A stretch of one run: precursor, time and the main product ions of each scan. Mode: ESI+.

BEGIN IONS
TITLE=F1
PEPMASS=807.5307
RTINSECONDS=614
807.5222 999
761.4819 59
721.4468 147
681.4205 91
679.4357 63
509.3080 200
497.3083 158
495.2897 71
321.2023 137
313.2753 72
END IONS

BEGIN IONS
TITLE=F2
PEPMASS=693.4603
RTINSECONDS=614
693.4548 999
691.4656 78
691.2957 65
539.3790 68
521.2298 100
520.2257 137
495.2895 126
467.2628 73
444.4062 72
439.2292 72
END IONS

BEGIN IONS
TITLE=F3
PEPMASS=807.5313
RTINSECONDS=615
807.5210 999
762.4860 85
761.4822 104
722.4435 99
681.4188 129
569.3282 63
563.4680 81
509.3055 113
497.3089 121
321.2019 117
END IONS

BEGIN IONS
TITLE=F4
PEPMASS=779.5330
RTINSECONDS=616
779.5222 995
777.5719 651
777.5091 653
625.3880 405
570.3298 430
569.3275 999
509.3144 441
497.3098 653
413.2117 471
315.1044 387
END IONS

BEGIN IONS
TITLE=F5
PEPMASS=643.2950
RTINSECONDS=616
643.2878 999
641.2508 213
640.4664 28
569.2134 45
568.2184 27
567.2128 62
540.2420 26
533.2380 26
494.1835 25
469.2141 27
END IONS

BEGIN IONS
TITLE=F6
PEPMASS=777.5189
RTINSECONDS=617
777.5153 999
643.2955 143
569.3257 355
527.2889 175
509.3043 290
495.2925 226
373.1046 132
313.2681 194
291.1907 171
226.9435 154
END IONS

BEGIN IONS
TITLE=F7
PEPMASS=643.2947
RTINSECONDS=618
641.2554 999
639.4437 261
571.2373 234
570.2294 215
569.2174 418
567.2193 335
495.1904 194
374.1787 163
325.2718 231
323.2597 163
END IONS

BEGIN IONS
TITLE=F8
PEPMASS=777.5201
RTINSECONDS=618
777.5157 999
709.4486 152
583.3433 97
547.4722 104
527.2853 212
509.3005 122
497.3021 180
495.2957 198
413.2145 102
309.2413 108
END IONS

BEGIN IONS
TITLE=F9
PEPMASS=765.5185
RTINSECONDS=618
765.5147 999
763.5035 428
541.3371 94
512.2830 104
511.2838 144
497.3108 114
496.3084 152
495.2910 252
313.2744 94
226.9516 293
END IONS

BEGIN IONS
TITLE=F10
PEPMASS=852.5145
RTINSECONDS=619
805.4971 350
784.5288 667
783.5219 999
781.5093 417
595.2132 312
583.2527 734
569.3246 380
537.3048 477
527.2797 414
299.0687 369
END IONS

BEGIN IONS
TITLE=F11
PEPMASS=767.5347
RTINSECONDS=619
767.5300 999
765.5128 722
764.4985 131
763.5154 110
512.2899 85
511.2924 265
497.3263 73
496.2869 72
226.9517 89
158.9645 71
END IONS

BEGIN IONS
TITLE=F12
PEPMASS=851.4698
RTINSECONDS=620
805.5096 415
784.5293 496
783.5208 999
782.5154 354
781.5031 282
710.4536 325
709.4460 392
583.2515 523
537.2994 255
299.0709 313
END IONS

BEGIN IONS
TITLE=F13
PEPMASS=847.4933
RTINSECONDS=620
814.4931 313
813.4865 504
805.5109 455
783.5267 999
781.5062 938
710.4534 313
709.4478 591
588.4616 639
587.4631 672
583.2543 323
END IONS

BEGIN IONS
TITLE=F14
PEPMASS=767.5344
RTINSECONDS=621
767.5303 999
765.5112 560
764.4886 55
587.4687 58
512.2932 111
511.2837 195
309.2453 59
235.2020 51
226.9511 99
158.9632 61
END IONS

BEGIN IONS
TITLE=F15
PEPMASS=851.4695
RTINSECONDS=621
784.5282 705
783.5226 999
782.5128 570
781.5045 995
710.4493 616
709.4503 921
596.2183 591
595.2143 821
583.2499 868
537.3018 627
END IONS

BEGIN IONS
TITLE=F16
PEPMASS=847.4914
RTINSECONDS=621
784.5363 361
783.5229 996
782.5094 463
781.5043 766
710.4495 440
709.4545 792
588.4684 412
587.4622 999
583.2504 421
527.2839 482
END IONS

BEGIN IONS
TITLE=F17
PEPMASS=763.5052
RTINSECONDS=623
763.4956 999
761.4756 260
511.2880 380
509.2935 311
496.9719 311
495.2914 558
430.9078 290
343.2462 337
313.2749 476
311.2627 420
END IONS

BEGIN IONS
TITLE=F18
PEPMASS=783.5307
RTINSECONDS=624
783.5235 903
781.5046 999
780.5314 119
779.5272 120
711.4515 119
710.4511 112
709.4482 462
653.3898 240
497.3066 155
496.2903 113
END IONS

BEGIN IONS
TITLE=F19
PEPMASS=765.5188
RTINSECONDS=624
763.4949 901
712.7867 274
587.4520 318
511.2858 999
509.2839 274
497.3023 647
496.3019 333
495.2903 494
284.2965 259
226.9476 372
END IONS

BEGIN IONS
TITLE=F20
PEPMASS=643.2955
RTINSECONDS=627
643.2870 999
641.5594 52
641.4580 68
641.3957 74
641.2606 51
641.0591 82
640.6163 64
640.3129 49
607.4805 49
226.9493 62
END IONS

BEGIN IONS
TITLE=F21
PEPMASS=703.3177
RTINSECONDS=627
703.3102 999
663.4143 159
616.2974 245
615.2925 477
598.2531 263
588.2648 192
570.2551 236
543.2668 172
430.9087 464
226.9477 484
END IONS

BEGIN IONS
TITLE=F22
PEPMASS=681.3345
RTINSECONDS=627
681.3266 999
596.3411 124
595.3126 147
594.3189 400
593.3083 136
579.2938 163
565.2789 108
493.2603 226
449.2654 144
232.1608 102
END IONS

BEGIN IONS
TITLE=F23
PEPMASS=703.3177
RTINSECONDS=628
703.3077 999
616.3013 338
615.2904 261
598.2578 221
587.2614 155
543.2720 227
516.2505 140
430.9173 317
226.9491 479
158.9629 200
END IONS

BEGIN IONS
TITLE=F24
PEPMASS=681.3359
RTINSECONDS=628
681.3295 999
595.3218 177
594.3146 446
593.3070 156
579.2963 115
566.2914 131
565.2848 115
521.2838 193
493.2545 307
414.2196 83
END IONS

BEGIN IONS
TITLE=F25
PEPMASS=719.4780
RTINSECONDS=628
719.4678 999
543.5938 122
543.5162 123
542.5095 365
524.4969 118
495.2826 138
465.2355 116
311.2549 226
256.2606 127
226.9503 172
END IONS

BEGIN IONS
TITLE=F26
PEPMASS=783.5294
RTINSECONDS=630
783.5205 999
781.5073 509
779.5312 104
719.4753 70
709.4554 68
681.4190 146
528.2879 61
495.2860 79
226.9510 76
158.9603 61
END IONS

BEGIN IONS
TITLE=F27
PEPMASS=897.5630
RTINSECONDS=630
897.5551 999
767.5339 50
766.5026 77
765.5134 99
672.3603 63
671.3633 143
630.3215 50
450.1481 45
403.1191 48
151.0035 45
END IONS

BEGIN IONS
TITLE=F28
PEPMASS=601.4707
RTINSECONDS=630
601.4662 999
524.4788 59
460.3229 65
325.0655 62
302.8615 88
251.2053 59
226.9499 139
216.0912 60
214.1586 80
200.9811 86
END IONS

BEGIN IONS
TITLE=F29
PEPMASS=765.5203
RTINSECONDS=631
765.5128 999
763.5016 20
510.2718 32
509.2700 68
498.8991 20
498.3221 23
497.3042 42
430.9131 25
291.1937 24
226.9518 27
END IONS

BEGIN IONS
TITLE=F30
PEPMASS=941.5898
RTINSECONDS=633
941.5768 999
939.6282 72
767.3515 94
659.3423 78
658.3423 176
657.3456 542
430.9157 71
327.1390 67
294.9298 65
226.9463 142
END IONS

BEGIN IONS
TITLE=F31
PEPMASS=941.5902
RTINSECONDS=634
941.5781 999
891.4463 34
687.3850 31
658.3511 145
657.3451 293
498.9135 42
495.2999 36
362.9228 33
311.2526 31
226.9489 65
END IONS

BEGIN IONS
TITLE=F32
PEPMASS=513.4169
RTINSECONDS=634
513.4112 999
511.5958 64
510.8386 31
510.5665 45
510.3630 34
306.8996 52
244.1234 31
226.9539 47
199.1203 33
134.1583 38
END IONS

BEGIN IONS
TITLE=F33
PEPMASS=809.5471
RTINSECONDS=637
809.5356 999
807.5223 213
791.5327 116
722.4361 124
721.4541 150
709.3675 83
569.3226 139
498.3023 82
497.3102 191
226.9476 264
END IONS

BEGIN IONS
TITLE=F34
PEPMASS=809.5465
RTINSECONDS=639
809.5367 999
807.5245 83
745.4895 105
721.4510 252
711.3784 109
680.4396 105
569.3418 125
553.2961 79
362.9216 100
226.9478 130
END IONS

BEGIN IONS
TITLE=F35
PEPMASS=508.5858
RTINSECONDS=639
508.5802 999
506.5659 84
489.1400 45
475.1032 45
470.3733 48
443.7895 46
276.1485 47
230.0368 45
226.9484 86
189.1321 43
END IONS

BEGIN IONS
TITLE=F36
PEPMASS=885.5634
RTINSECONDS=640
885.5554 999
881.5847 37
723.5046 33
658.3473 77
657.3467 70
632.3308 36
631.3375 47
430.9087 77
353.2690 36
226.9521 40
END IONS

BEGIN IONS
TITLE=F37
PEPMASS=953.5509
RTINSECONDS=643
888.5538 134
887.5594 153
886.5574 438
885.5561 999
723.4908 56
658.3458 57
616.2523 90
615.2554 92
270.9901 56
226.9525 89
END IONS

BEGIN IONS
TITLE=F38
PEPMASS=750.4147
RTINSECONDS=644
713.3846 41
712.3802 198
711.3801 466
710.3840 417
709.3800 999
END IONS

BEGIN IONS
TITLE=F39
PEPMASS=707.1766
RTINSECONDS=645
707.1676 999
705.5848 17
704.7955 24
534.2391 25
494.5610 16
447.1121 17
374.0969 16
371.1060 21
341.0350 17
226.9536 32
END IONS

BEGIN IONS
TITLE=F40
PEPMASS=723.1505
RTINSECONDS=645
723.1419 999
721.6376 62
721.4990 266
686.4473 78
685.4348 64
669.3742 49
550.9406 55
498.8899 50
348.2920 52
158.9585 67
END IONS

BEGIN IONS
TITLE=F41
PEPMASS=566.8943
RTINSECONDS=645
565.1348 104
497.5393 94
454.9149 111
430.9126 211
362.9897 96
362.9223 488
286.2328 98
226.9496 999
208.8037 109
158.9632 168
END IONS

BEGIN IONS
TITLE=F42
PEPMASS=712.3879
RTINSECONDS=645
710.5615 49
710.3857 51
710.1664 809
709.3823 54
709.1646 999
708.4656 51
708.1668 86
615.3053 44
442.8666 58
226.9515 140
END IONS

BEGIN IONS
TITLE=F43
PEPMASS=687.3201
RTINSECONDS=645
687.3149 999
685.4371 136
643.2819 254
642.2780 328
600.2564 116
542.2288 350
527.2083 362
430.0866 111
371.1022 101
226.9509 117
END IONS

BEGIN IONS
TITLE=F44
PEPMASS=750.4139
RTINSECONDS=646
712.3845 201
711.3810 450
710.3840 463
709.3813 999
693.3500 52
END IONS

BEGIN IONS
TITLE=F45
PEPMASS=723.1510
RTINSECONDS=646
723.1424 999
721.5101 244
719.8146 80
686.4332 70
685.4381 131
498.7886 63
430.9122 64
311.2545 78
210.1840 68
148.1120 75
END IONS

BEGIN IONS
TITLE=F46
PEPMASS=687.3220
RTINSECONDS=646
687.3156 999
644.2969 84
643.2831 243
642.2805 164
599.2605 100
542.2295 193
541.2225 126
528.2045 191
527.2025 133
510.1918 126
END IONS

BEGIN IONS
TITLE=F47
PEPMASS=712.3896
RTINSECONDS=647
710.5286 77
710.4322 106
710.1673 702
709.6112 92
709.3777 83
709.1639 999
708.1699 290
615.3164 73
362.9318 73
226.9518 100
END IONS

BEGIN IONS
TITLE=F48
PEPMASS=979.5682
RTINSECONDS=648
933.5667 44
913.5757 140
912.5725 349
911.5699 999
657.3502 55
421.1309 42
END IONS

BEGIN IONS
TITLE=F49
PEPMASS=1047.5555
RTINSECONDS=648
914.5725 67
913.5792 213
912.5762 442
911.5734 999
749.5134 67
697.3327 64
658.3409 69
657.3440 217
496.5816 63
226.9489 72
END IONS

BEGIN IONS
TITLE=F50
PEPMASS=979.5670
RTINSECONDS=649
979.5674 44
933.5236 45
914.5790 61
913.5712 265
912.5729 731
911.5710 999
657.3423 142
226.9527 42
END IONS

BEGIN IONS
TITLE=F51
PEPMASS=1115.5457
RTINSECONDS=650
1071.5383 148
1070.5349 194
1069.5221 293
912.5655 567
911.5670 517
571.3832 150
570.3818 475
569.3794 999
473.1011 179
471.1039 150
END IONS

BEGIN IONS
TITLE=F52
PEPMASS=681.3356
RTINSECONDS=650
681.3287 999
636.2900 31
635.2846 63
594.2783 79
593.2733 226
575.2664 25
550.2882 48
549.2856 81
504.2464 20
503.2403 85
END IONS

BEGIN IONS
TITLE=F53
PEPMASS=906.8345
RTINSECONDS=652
749.5226 214
702.8654 186
683.3569 224
657.3433 644
634.3983 257
631.3333 262
566.8857 189
311.2606 224
294.9349 194
226.9491 999
END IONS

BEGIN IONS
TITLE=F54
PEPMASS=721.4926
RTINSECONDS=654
719.8159 437
719.5875 343
719.4802 556
718.8121 727
685.4210 378
466.2852 313
447.8949 538
362.9212 408
226.9483 999
125.0907 349
END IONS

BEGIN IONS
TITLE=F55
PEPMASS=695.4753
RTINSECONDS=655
695.4652 999
693.6240 72
523.2621 90
522.2365 80
497.3135 99
496.2989 70
495.2909 263
441.2442 140
422.8774 97
357.2730 72
END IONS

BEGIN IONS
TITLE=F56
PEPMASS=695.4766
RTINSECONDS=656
695.4673 999
621.3115 35
607.2899 37
496.2937 43
495.2888 57
441.2471 36
430.9165 38
311.2609 36
279.1896 39
226.9515 53
END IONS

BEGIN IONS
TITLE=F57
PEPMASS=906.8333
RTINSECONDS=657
837.6752 229
770.8456 274
702.8575 216
657.3419 430
635.4027 232
634.8734 213
494.5718 213
430.9126 245
362.9258 420
226.9490 999
END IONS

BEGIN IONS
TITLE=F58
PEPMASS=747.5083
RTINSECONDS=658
711.3782 370
710.3809 474
709.3782 999
693.3427 76
496.2990 41
226.9473 42
END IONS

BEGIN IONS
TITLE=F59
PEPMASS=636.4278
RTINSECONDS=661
636.4226 999
634.4092 497
633.4125 166
431.9197 99
430.9136 117
396.2210 108
394.1990 116
362.9242 310
226.9496 375
158.9612 310
END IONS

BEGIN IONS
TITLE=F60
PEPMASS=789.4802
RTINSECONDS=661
787.5620 46
723.4978 232
722.4859 469
721.4860 999
711.3848 75
709.3765 52
496.2982 63
495.2965 169
467.2591 121
241.0760 51
END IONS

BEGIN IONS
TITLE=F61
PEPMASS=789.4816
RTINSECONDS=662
743.4667 49
723.4880 90
722.4867 477
721.4857 999
496.2984 41
495.2895 121
467.2623 89
END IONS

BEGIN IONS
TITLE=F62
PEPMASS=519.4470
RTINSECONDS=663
517.4681 684
517.3747 999
516.4033 721
441.3017 758
406.2935 832
300.9209 758
270.3127 740
243.9427 795
210.1894 703
93.0696 721
END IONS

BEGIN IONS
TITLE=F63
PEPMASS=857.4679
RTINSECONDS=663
723.4921 112
722.4860 369
721.4838 999
495.2891 57
467.2641 71
442.3027 68
441.2946 114
438.5038 52
END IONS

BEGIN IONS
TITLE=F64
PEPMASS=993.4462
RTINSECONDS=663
948.4349 261
947.4950 158
947.4247 159
744.4703 184
743.4918 107
723.4930 135
722.4872 779
721.4846 999
535.2863 113
441.2995 135
END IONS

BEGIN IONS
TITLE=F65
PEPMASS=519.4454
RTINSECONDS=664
517.2014 829
487.4947 867
442.3072 999
409.2273 848
388.8561 885
298.3506 885
284.1500 904
210.1893 904
207.1391 829
119.0982 923
END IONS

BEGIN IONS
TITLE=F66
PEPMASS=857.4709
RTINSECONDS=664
723.4933 131
722.4858 386
721.4826 999
495.2894 70
467.2600 57
441.2960 134
END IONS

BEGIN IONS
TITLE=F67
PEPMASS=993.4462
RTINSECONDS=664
948.4398 83
947.4266 238
743.4608 176
722.4893 342
721.4814 999
645.2966 107
507.2450 100
498.3073 102
495.2881 120
317.1542 80
END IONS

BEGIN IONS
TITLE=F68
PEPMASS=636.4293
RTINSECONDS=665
636.4215 999
634.4070 214
634.2628 52
634.1074 68
633.4261 114
498.9031 65
430.9102 126
396.2078 111
362.9255 204
226.9500 199
END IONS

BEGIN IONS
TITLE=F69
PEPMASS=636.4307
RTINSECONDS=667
634.4107 476
633.4523 301
438.2271 611
430.9120 325
420.2127 165
397.2148 170
396.2100 504
362.9240 323
226.9505 999
158.9644 308
END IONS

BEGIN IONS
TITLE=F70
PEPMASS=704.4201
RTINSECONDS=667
702.4004 153
638.4220 193
637.4290 276
636.4222 999
566.8831 142
430.9113 570
362.9282 181
294.9451 147
226.9509 348
158.9623 147
END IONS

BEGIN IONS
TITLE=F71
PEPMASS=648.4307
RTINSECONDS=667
646.3051 299
645.7997 435
645.3004 459
564.7737 253
515.2490 245
424.2095 999
406.1875 291
242.9237 342
195.9725 249
169.9852 354
END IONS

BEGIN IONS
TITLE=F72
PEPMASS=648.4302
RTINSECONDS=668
648.4237 999
645.8221 63
645.2968 89
522.2498 62
493.2207 74
436.2101 84
425.2126 68
424.2090 284
406.1991 168
362.9272 97
END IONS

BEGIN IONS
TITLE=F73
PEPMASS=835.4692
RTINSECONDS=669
770.8363 227
767.5212 361
704.4211 299
702.8642 321
636.4237 364
566.8885 234
449.2887 188
448.3592 191
430.9109 224
226.9513 999
END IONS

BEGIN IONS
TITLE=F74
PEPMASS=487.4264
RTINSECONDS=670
487.4236 999
485.3620 111
467.8000 104
431.4242 78
422.2094 85
352.8237 76
350.8041 114
311.3015 82
230.9192 78
226.0993 88
END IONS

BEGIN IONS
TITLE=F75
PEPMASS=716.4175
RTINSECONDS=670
716.4127 929
714.6464 131
651.4351 165
650.4097 157
649.4268 485
648.4253 999
495.2909 394
467.2572 239
283.2270 117
169.9861 124
END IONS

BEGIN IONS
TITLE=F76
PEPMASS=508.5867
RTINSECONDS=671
508.5813 999
506.5655 66
506.5191 23
474.3147 20
469.3300 23
441.2971 51
439.9786 20
256.3004 24
241.0483 22
191.0010 19
END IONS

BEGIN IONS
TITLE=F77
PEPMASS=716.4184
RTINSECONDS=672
716.4084 642
649.4264 364
648.5330 122
648.4242 999
646.4211 168
495.2936 222
424.2099 224
406.2013 183
226.9491 123
127.0352 120
END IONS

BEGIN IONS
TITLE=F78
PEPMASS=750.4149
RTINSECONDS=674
748.4992 270
747.8503 72
747.4995 267
713.3703 58
712.3804 129
711.3821 381
710.3828 437
709.3793 999
693.3506 67
631.4144 65
END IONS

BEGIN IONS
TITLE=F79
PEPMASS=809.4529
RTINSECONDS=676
809.4468 999
672.4277 108
581.2327 192
556.2314 92
555.2144 123
553.2052 139
329.0250 137
211.2126 94
158.9639 121
146.1138 187
END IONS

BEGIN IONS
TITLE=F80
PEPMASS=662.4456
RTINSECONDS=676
662.4413 999
660.3961 180
659.4142 118
598.8737 111
525.8207 107
438.2293 147
436.2087 113
430.9175 123
226.9516 100
158.9637 109
END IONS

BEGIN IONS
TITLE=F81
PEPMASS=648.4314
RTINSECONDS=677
648.4245 999
646.4103 203
436.2032 86
425.2161 66
424.2090 249
407.1989 106
406.1980 101
394.2041 64
171.9836 79
169.9828 86
END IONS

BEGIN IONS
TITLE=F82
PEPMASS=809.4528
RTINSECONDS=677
809.4465 999
747.5013 501
581.2377 236
556.2267 117
555.2217 228
471.2218 102
437.1575 117
270.9830 148
200.9533 137
146.1156 117
END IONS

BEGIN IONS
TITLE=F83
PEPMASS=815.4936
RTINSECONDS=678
770.4996 67
769.4839 82
749.5065 84
748.5049 533
747.5015 999
746.1641 45
527.2824 57
519.2923 60
470.2760 85
469.2744 252
END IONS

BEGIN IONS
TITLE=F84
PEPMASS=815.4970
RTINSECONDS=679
770.4792 55
769.4861 107
749.5092 164
748.5051 457
747.5018 999
649.4386 43
519.2906 65
470.2793 53
469.2766 149
END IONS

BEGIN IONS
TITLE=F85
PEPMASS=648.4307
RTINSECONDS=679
648.4244 999
646.4150 172
513.7548 49
438.2275 70
436.2086 82
425.2150 48
424.2118 147
418.1982 88
406.1971 183
394.2005 59
END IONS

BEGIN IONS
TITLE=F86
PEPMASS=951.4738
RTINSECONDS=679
906.4704 95
905.4656 158
749.5084 240
748.5099 365
747.5005 999
648.4305 89
542.2874 80
519.2885 125
469.2738 130
323.1987 96
END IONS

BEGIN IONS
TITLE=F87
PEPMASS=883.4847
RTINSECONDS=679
811.4406 60
749.5109 140
748.5065 326
747.5023 999
519.2792 62
494.5639 58
470.2829 56
469.2766 183
430.9163 59
377.2649 63
END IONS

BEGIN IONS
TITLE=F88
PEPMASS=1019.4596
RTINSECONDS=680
974.4548 145
973.4474 152
770.4871 195
749.5089 262
748.5075 347
747.5018 999
569.3801 195
559.2878 169
494.5629 247
430.9149 184
END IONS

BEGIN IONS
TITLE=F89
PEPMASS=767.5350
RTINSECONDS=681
767.5244 999
765.5074 406
764.5729 117
764.5288 133
763.5380 153
566.8899 150
509.3074 175
496.2945 156
495.2921 500
226.9517 134
END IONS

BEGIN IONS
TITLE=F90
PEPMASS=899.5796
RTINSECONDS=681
899.5705 999
897.5735 161
835.4647 269
767.5228 234
767.3512 118
766.5089 127
581.2334 121
509.3008 118
226.9487 191
158.9615 120
END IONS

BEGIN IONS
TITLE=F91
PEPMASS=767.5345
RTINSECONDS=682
767.5284 999
765.5134 463
764.5443 85
763.4940 65
510.3058 107
509.3075 285
497.2988 91
496.2954 101
495.2939 331
226.9488 184
END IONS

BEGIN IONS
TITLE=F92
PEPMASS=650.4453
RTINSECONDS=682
650.4401 999
648.4248 525
647.4360 82
438.2259 107
425.2193 101
424.2091 96
406.2017 68
396.2133 111
394.1963 74
235.1274 62
END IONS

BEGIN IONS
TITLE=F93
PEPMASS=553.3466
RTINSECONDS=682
551.7034 79
551.3693 87
550.6264 68
538.3055 71
499.4644 76
499.2814 84
498.2796 299
497.2771 999
441.2158 169
205.1589 68
END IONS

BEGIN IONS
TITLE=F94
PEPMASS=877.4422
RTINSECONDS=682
874.6033 122
874.1319 108
873.6166 332
810.4526 280
809.4432 999
678.4102 108
582.2427 139
335.2238 133
311.2562 116
226.9520 145
END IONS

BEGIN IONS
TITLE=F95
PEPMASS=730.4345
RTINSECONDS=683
730.4259 680
727.4413 145
686.4355 141
685.4463 232
664.5104 168
663.4432 550
662.4398 999
430.9169 215
388.8456 151
320.8611 141
END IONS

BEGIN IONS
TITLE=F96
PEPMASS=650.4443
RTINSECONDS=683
650.4398 999
648.4273 650
647.4268 100
498.3178 53
439.5128 47
438.2238 73
424.2112 87
396.2147 93
394.2034 53
169.9852 92
END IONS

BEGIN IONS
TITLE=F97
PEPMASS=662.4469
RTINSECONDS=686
662.4377 999
660.4216 72
659.6077 29
438.2271 45
437.2050 24
436.2073 39
420.2151 45
418.2076 17
394.1990 20
226.9468 23
END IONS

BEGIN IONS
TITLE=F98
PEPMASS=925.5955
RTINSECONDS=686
925.5829 999
923.3973 58
763.5430 51
672.3635 69
671.3548 200
657.3393 114
651.4299 80
650.4392 118
571.3774 47
508.5776 74
END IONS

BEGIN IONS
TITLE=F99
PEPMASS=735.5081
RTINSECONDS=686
735.4975 999
733.6512 63
731.4282 64
666.4239 73
664.4515 79
663.4346 92
495.2902 144
494.5619 75
481.2762 157
226.9509 121
END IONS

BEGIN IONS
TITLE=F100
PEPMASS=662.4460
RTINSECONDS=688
662.4392 999
660.6053 25
660.4263 82
659.4888 23
510.5544 18
438.2277 58
436.2051 50
420.2101 39
394.1972 28
169.9875 30
END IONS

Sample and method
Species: Cyanobacteria
MS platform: maXis
Study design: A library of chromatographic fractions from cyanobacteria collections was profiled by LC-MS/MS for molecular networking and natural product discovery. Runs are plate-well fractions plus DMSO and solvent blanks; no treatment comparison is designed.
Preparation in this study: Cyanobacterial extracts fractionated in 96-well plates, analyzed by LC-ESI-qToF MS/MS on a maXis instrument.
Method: LC-ESI-qToF MS/MS, maXis
Title: Cyanobacteria
Accession: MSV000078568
